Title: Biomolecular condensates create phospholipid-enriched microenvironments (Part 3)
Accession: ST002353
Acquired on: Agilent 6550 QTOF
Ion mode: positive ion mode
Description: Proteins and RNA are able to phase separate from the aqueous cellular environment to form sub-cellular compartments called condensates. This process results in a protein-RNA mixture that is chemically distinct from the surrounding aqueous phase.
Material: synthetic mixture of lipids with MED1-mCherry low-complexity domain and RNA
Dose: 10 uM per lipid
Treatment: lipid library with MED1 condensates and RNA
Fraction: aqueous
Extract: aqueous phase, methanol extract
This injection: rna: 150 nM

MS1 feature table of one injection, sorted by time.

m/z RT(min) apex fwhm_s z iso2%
276.158 18.50 2.3e3 11 - -
441.404 18.50 2.0e3 10 - -
260.127 18.50 2.0e3 9 - -
106.086 18.52 2.4e4 34 - -
279.200 18.52 1.0e4 171 - -
139.122 18.52 2.6e3 30 - -
339.290 18.52 2.5e3 25 - -
274.274 18.52 2.4e3 28 - -
317.207 18.52 2.1e3 11 - -
241.105 18.52 2.0e3 9 - -
297.241 18.54 6.5e3 135 - -
153.091 18.54 2.3e3 9 - -
292.231 18.54 2.0e3 12 - -
278.903 18.55 1.1e4 134 - -
235.131 18.55 6.0e3 126 - -
277.143 18.55 5.1e3 71 - -
195.064 18.55 4.1e3 91 - -
300.255 18.55 3.5e3 14 - -
377.219 18.55 3.3e3 13 - -
328.282 18.55 2.9e3 11 - -
245.934 18.55 2.7e3 5 - -
265.214 18.55 2.5e3 16 - -
283.195 18.55 2.5e3 26 - -
289.177 18.55 2.3e3 9 - -
257.952 18.55 2.0e3 8 - -
255.157 18.57 4.7e3 118 - -
271.199 18.57 4.6e3 123 - -
325.310 18.57 3.3e3 58 - -
665.150 18.57 3.2e3 59 - -
301.239 18.57 3.2e3 13 - -
182.080 18.57 2.6e3 22 - -
288.945 18.57 2.6e3 78 - -
246.170 18.57 2.5e3 11 - -
316.173 18.59 5.0e3 13 - -
318.915 18.59 4.0e3 83 - -
260.184 18.59 2.8e3 10 - -
197.079 18.59 2.2e3 11 - -
215.165 18.60 3.2e3 98 - -
356.320 18.60 2.9e3 12 - -
366.918 18.60 2.0e3 7 - -
257.180 18.62 3.3e3 13 - -
372.312 18.62 2.8e3 10 - -
183.102 18.62 2.7e3 29 - -
377.266 18.62 2.1e3 12 - -
239.089 18.62 2.0e3 15 - -
223.131 18.64 5.5e3 79 - -
227.165 18.64 4.3e3 51 - -
181.085 18.64 3.1e3 65 - -
266.212 18.64 2.9e3 51 - -
247.092 18.64 2.8e3 6 - -
273.211 18.64 2.3e3 15 - -
375.287 18.64 2.3e3 6 - -
270.250 18.64 2.3e3 22 - -
338.870 18.64 2.3e3 21 - -
349.307 18.64 2.0e3 9 - -
212.175 18.65 3.2e3 63 - -
185.118 18.65 3.0e3 39 - -
343.185 18.65 2.9e3 14 - -
280.197 18.65 2.7e3 36 - -
228.203 18.65 2.4e3 5 - -
348.911 18.65 2.3e3 24 - -
261.243 18.65 2.2e3 9 - -
272.967 18.65 2.2e3 14 - -
376.211 18.67 1.4e4 66 - -
241.180 18.67 5.9e3 66 - -
213.149 18.67 5.5e3 57 - -
311.204 18.67 5.3e3 15 - -
387.322 18.67 2.8e3 43 - -
427.388 18.67 2.8e3 31 - -
259.164 18.67 2.8e3 44 - -
455.384 18.67 2.8e3 35 - -
344.239 18.67 2.6e3 16 - -
361.271 18.67 2.3e3 9 - -
224.209 18.67 2.3e3 12 - -
192.103 18.69 3.3e3 17 - -
218.140 18.69 3.0e3 42 - -
326.231 18.69 3.0e3 24 - -
409.271 18.69 2.7e3 34 - -
296.210 18.69 2.4e3 8 - -
308.226 18.69 2.4e3 10 - -
314.901 18.69 1.9e3 16 - -
239.127 18.70 5.1e3 85 - -
336.928 18.70 4.5e3 96 - -
343.229 18.70 4.2e3 41 - -
328.214 18.70 3.3e3 70 - -
372.320 18.70 2.9e3 5 - -
210.116 18.70 2.6e3 25 - -
272.224 18.70 2.3e3 33 - -
202.145 18.70 2.3e3 13 - -
232.155 18.72 3.9e3 69 - -
321.204 18.72 3.5e3 117 - -
211.171 18.72 3.3e3 26 - -
257.182 18.72 2.9e3 12 - -
335.291 18.72 2.2e3 18 - -
415.354 18.72 2.2e3 16 - -
397.304 18.72 1.8e3 6 - -
198.160 18.74 7.4e3 137 - -
349.198 18.74 7.0e3 81 - -
645.499 18.74 3.5e3 70 - -
353.235 18.75 1.3e4 335 - -
343.293 18.75 4.6e3 39 - -
225.110 18.75 4.1e3 103 - -
344.208 18.75 3.6e3 16 - -
190.108 18.75 3.1e3 20 - -
197.117 18.75 3.0e3 28 - -
216.160 18.75 2.2e3 9 - -
158.154 18.75 2.1e3 9 - -
139.094 18.77 3.6e3 37 - -
154.048 18.77 2.7e3 10 - -
119.088 18.79 1.0e4 84 - -
309.205 18.79 8.5e3 167 - -
255.195 18.79 5.4e3 131 - -
267.158 18.79 5.0e3 128 - -
194.118 18.79 4.3e3 66 - -
355.325 18.79 3.5e3 27 - -
341.308 18.79 3.4e3 18 - -
267.231 18.79 2.7e3 24 - -
163.040 18.79 2.6e3 21 - -
227.089 18.79 2.3e3 14 - -
254.176 18.79 2.2e3 8 - -
441.405 18.79 2.1e3 15 - -
375.247 18.79 1.9e3 9 - -
237.146 18.80 5.9e3 126 - -
285.217 18.80 5.4e3 36 - -
209.154 18.80 5.0e3 62 - -
195.102 18.80 4.6e3 72 - -
421.333 18.80 4.5e3 84 - -
318.915 18.80 4.3e3 5 - -
987.189 18.80 3.9e3 46 - -
265.253 18.80 3.7e3 40 - -
253.216 18.80 3.5e3 115 - -
286.239 18.80 3.3e3 19 - -
281.210 18.80 3.2e3 115 - -
309.239 18.80 3.0e3 95 - -
230.176 18.80 2.9e3 29 - -
429.328 18.80 2.6e3 19 - -
258.209 18.80 2.5e3 34 - -
469.400 18.80 2.2e3 9 - -
333.171 18.82 1.0e4 47 - -
341.278 18.82 7.3e3 77 - -
225.132 18.82 6.6e3 40 - -
225.145 18.82 4.4e3 39 - -
88.076 18.82 4.3e3 41 - -
195.138 18.82 3.7e3 79 - -
355.257 18.82 2.7e3 7 - -
182.080 18.82 2.3e3 4 - -
366.918 18.82 2.0e3 7 - -
207.138 18.82 1.9e3 7 - -
363.252 18.84 4.8e3 125 - -
387.285 18.84 3.4e3 43 - -
183.138 18.84 2.6e3 28 - -
357.237 18.84 2.6e3 21 - -
267.122 18.84 2.5e3 6 - -
279.160 18.85 1.4e4 371 - -
357.204 18.85 4.4e3 126 - -
427.286 18.85 3.7e3 63 - -
109.101 18.85 3.5e3 47 - -
377.216 18.85 3.4e3 26 - -
251.199 18.85 3.3e3 32 - -
297.206 18.85 3.1e3 32 - -
253.179 18.85 2.8e3 28 - -
223.168 18.85 2.6e3 36 - -
324.189 18.85 2.3e3 20 - -
348.908 18.85 2.3e3 9 - -
123.081 18.85 2.3e3 6 - -
304.900 18.87 7.4e3 77 - -
227.128 18.87 3.4e3 52 - -
102.055 18.87 3.3e3 27 - -
450.342 18.87 3.3e3 69 - -
249.221 18.87 2.8e3 17 - -
317.177 18.87 2.7e3 6 - -
284.295 18.87 2.1e3 8 - -
269.210 18.89 7.2e3 35 - -
301.217 18.89 5.7e3 7 - -
253.142 18.89 5.4e3 124 - -
353.261 18.89 4.6e3 5 - -
215.171 18.89 3.9e3 6 - -
296.207 18.89 3.6e3 6 - -
259.192 18.89 3.5e3 72 - -
211.132 18.89 3.3e3 39 - -
372.320 18.89 3.2e3 10 - -
296.107 18.89 2.7e3 31 - -
345.275 18.89 2.6e3 16 - -
336.237 18.90 1.1e4 174 - -
299.233 18.90 5.6e3 16 - -
163.076 18.90 4.2e3 46 - -
358.223 18.90 3.9e3 70 - -
392.288 18.90 3.4e3 91 - -
167.106 18.90 3.3e3 71 - -
161.096 18.90 3.3e3 57 - -
658.963 18.90 3.2e3 87 - -
201.149 18.90 3.0e3 52 - -
209.117 18.92 6.9e3 143 - -
462.362 18.92 6.8e3 58 - -
257.211 18.92 4.5e3 128 - -
150.113 18.92 3.1e3 12 - -
369.341 18.92 2.9e3 47 - -
252.161 18.92 2.9e3 38 - -
349.018 18.92 2.6e3 26 - -
385.235 18.93 6.9e3 141 - -
395.255 18.93 5.9e3 41 - -
181.122 18.93 3.6e3 45 - -
283.196 18.93 3.0e3 11 - -
237.222 18.95 9.4e3 179 - -
204.123 18.95 5.2e3 63 - -
209.190 18.95 5.0e3 58 - -
215.128 18.95 3.8e3 120 - -
243.162 18.95 3.7e3 17 - -
225.185 18.95 3.1e3 48 - -
287.227 18.95 3.0e3 6 - -
311.185 18.97 7.5e3 15 - -
264.197 18.97 6.7e3 140 - -
129.102 18.97 4.3e3 52 - -
537.024 18.97 4.0e3 40 - -
386.269 18.98 4.3e3 27 - -
415.244 18.98 4.0e3 48 - -
247.093 18.98 3.8e3 15 - -
413.372 18.98 3.7e3 66 - -
309.041 19.00 1.7e4 160 - -
923.013 19.00 5.6e3 132 - -
344.115 19.02 2.1e4 81 1 -
260.165 19.02 4.4e3 30 - -
227.201 19.03 1.0e4 186 - -
429.369 19.03 5.2e3 53 - -
327.292 19.03 4.5e3 41 - -
323.186 19.05 7.7e3 151 - -
111.091 19.05 4.6e3 64 - -
449.338 19.07 1.1e4 96 - -
299.258 19.07 5.0e3 16 - -
177.087 19.10 1.2e4 122 - -
255.232 19.10 9.1e3 172 - -
367.222 19.10 7.8e3 9 - -
60.063 19.10 7.1e3 57 - -
407.073 19.12 5.7e3 13 - -
399.250 19.13 7.9e3 71 - -
269.248 19.15 9.2e3 61 - -
143.118 19.17 8.6e3 69 - -
223.206 19.20 1.0e4 99 - -
184.145 19.23 6.1e3 142 - -
241.216 19.25 1.0e4 194 - -
391.285 19.25 8.3e3 176 - -
328.112 19.30 1.2e4 74 - -
332.955 19.32 8.3e3 60 - -
332.104 19.33 9.0e3 45 - -
318.088 19.61 1.5e4 109 - -
367.171 19.66 1.0e4 31 - -
393.058 19.68 1.0e4 70 - -
237.222 19.75 8.6e3 7 - -
247.093 19.93 1.2e4 184 - -
368.096 19.94 8.7e3 59 - -
241.216 19.98 1.0e4 90 - -
311.188 20.08 7.8e3 14 - -
269.248 20.21 8.6e3 51 - -
328.112 20.29 6.5e3 9 - -
213.185 20.32 1.0e4 327 - -
255.232 20.32 9.5e3 94 - -
352.256 20.32 9.0e3 39 - -
391.285 20.34 7.7e3 14 - -
462.362 20.36 6.7e3 4 - -
237.222 20.39 8.5e3 61 - -
261.110 20.47 7.6e3 12 - -
385.091 20.51 9.7e3 109 - -
129.102 20.54 1.2e4 64 - -
323.186 20.56 7.3e3 11 - -
119.089 20.57 7.8e3 37 - -
309.207 20.69 9.5e3 15 - -
462.362 20.74 7.5e3 18 - -
449.338 20.77 9.7e3 99 - -
199.170 20.77 8.3e3 31 - -
223.206 20.80 7.7e3 14 - -
371.076 20.85 9.4e3 90 - -
353.156 20.94 3.0e4 144 - -
60.063 20.97 1.1e4 107 - -
311.188 21.02 8.5e3 23 - -
111.091 21.09 9.6e3 70 - -
370.251 21.10 7.9e3 56 - -
199.170 21.14 8.1e3 11 - -
119.089 21.18 7.2e3 6 - -
122.097 21.27 1.1e4 93 - -
176.140 21.32 1.2e4 143 - -
184.145 21.32 9.9e3 74 - -
309.207 21.32 8.5e3 9 - -
326.204 21.35 9.5e3 207 - -
314.985 21.38 1.2e4 9 - -
399.250 21.38 1.0e4 74 - -
350.167 21.53 1.4e4 192 - -
296.106 21.65 1.2e4 168 - -
177.087 21.68 9.2e3 10 - -
64.015 21.68 8.6e3 6 - -
132.066 21.70 3.1e4 312 - -
241.217 21.70 1.0e4 30 - -
399.249 21.81 1.0e4 12 - -
251.237 21.85 9.7e3 7 - -
227.201 21.95 9.8e3 137 - -
121.051 22.03 1.1e4 8 - -
111.091 22.06 1.0e4 32 - -
399.249 22.26 1.1e4 9 - -
385.091 22.26 1.0e4 7 - -
121.051 22.39 1.0e4 10 - -
353.233 22.46 1.1e4 19 - -
213.185 22.49 1.0e4 10 - -
309.207 22.54 1.1e4 9 - -
326.204 22.57 1.0e4 9 - -
176.140 22.79 1.2e4 19 - -
326.205 22.82 1.1e4 11 - -
306.130 22.86 2.4e4 211 - -
315.983 22.89 1.7e4 122 - -
518.901 22.91 1.7e4 158 - -
227.200 22.92 1.2e4 14 - -
149.023 22.94 1.5e4 292 - -
111.091 22.94 1.4e4 56 - -
213.185 22.97 1.2e4 21 - -
385.269 23.02 2.5e4 313 - -
326.204 23.02 1.3e4 8 - -
317.943 23.04 1.8e4 107 - -
513.946 23.07 1.8e4 146 - -
314.985 23.12 2.6e4 164 - -
279.160 23.14 1.3e4 28 - -
312.987 23.15 3.2e4 145 - -
384.258 23.15 1.8e4 345 - -
327.003 23.15 1.2e4 4 - -
254.978 23.17 1.4e4 27 - -
250.022 23.17 1.4e4 10 - -
332.955 23.19 2.1e4 118 - -
236.006 23.30 2.1e4 107 - -
222.115 23.34 1.5e4 290 - -
240.962 23.42 1.9e4 126 - -
357.991 23.50 2.5e4 177 - -
310.122 23.78 3.1e4 190 - -
350.167 24.58 1.4e4 48 - -
236.006 24.59 1.1e4 17 - -
261.109 24.68 9.8e3 31 - -
353.156 24.79 1.1e4 35 - -
239.129 24.89 8.1e3 40 - -
327.078 24.91 8.7e3 27 - -
284.968 24.97 6.3e3 14 - -
213.149 24.97 6.0e3 36 - -
344.115 24.99 1.1e4 26 - -
332.103 25.02 6.6e3 15 - -
209.154 25.02 5.5e3 31 - -
310.204 25.04 8.1e3 40 - -
237.221 25.04 5.7e3 33 - -
204.123 25.05 9.1e3 41 - -
328.111 25.05 7.3e3 18 - -
272.259 25.05 5.2e3 31 - -
237.106 25.05 4.9e3 9 - -
199.134 25.05 4.9e3 30 - -
421.335 25.07 6.2e3 34 - -
328.214 25.07 6.0e3 32 - -
255.194 25.09 6.7e3 15 - -
227.165 25.09 6.4e3 32 - -
253.216 25.09 5.4e3 29 - -
415.245 25.09 5.3e3 31 - -
215.128 25.09 5.2e3 30 - -
217.083 25.09 4.8e3 29 - -
326.205 25.11 1.4e4 61 - -
323.186 25.11 1.0e4 44 - -
187.096 25.11 7.3e3 32 - -
358.223 25.11 6.6e3 33 - -
225.130 25.11 6.0e3 15 - -
149.060 25.11 5.9e3 18 - -
297.242 25.11 5.1e3 28 - -
257.211 25.11 4.7e3 27 - -
279.195 25.12 9.0e3 40 - -
163.075 25.12 8.6e3 39 - -
343.229 25.12 7.1e3 35 - -
347.184 25.12 7.0e3 14 - -
241.179 25.12 6.9e3 34 - -
225.147 25.12 6.0e3 28 - -
311.294 25.12 5.0e3 29 - -
325.273 25.12 4.9e3 27 - -
104.992 25.14 1.9e4 27 - -
351.080 25.14 1.3e4 26 - -
257.075 25.14 1.2e4 28 - -
221.117 25.14 1.1e4 52 - -
370.249 25.14 9.3e3 29 - -
313.144 25.14 6.8e3 36 - -
283.226 25.14 4.9e3 28 - -
163.039 25.14 4.7e3 12 - -
281.247 25.14 4.4e3 28 - -
228.203 25.14 3.8e3 26 - -
251.200 25.14 3.7e3 24 - -
64.015 25.16 1.1e4 35 - -
359.044 25.16 1.1e4 22 - -
367.992 25.16 7.0e3 28 - -
264.196 25.16 6.8e3 22 - -
195.138 25.16 4.9e3 28 - -
275.175 25.16 4.6e3 27 - -
429.369 25.16 4.2e3 25 - -
232.155 25.16 4.1e3 25 - -
281.211 25.16 3.9e3 11 - -
337.235 25.16 3.7e3 5 - -
257.180 25.16 3.6e3 6 - -
280.163 25.16 3.6e3 25 - -
295.263 25.16 3.4e3 23 - -
256.234 25.16 3.3e3 23 - -
161.095 25.16 3.2e3 20 - -
214.090 25.16 2.9e3 22 - -
81.031 25.17 1.1e4 31 - -
386.271 25.17 6.7e3 38 - -
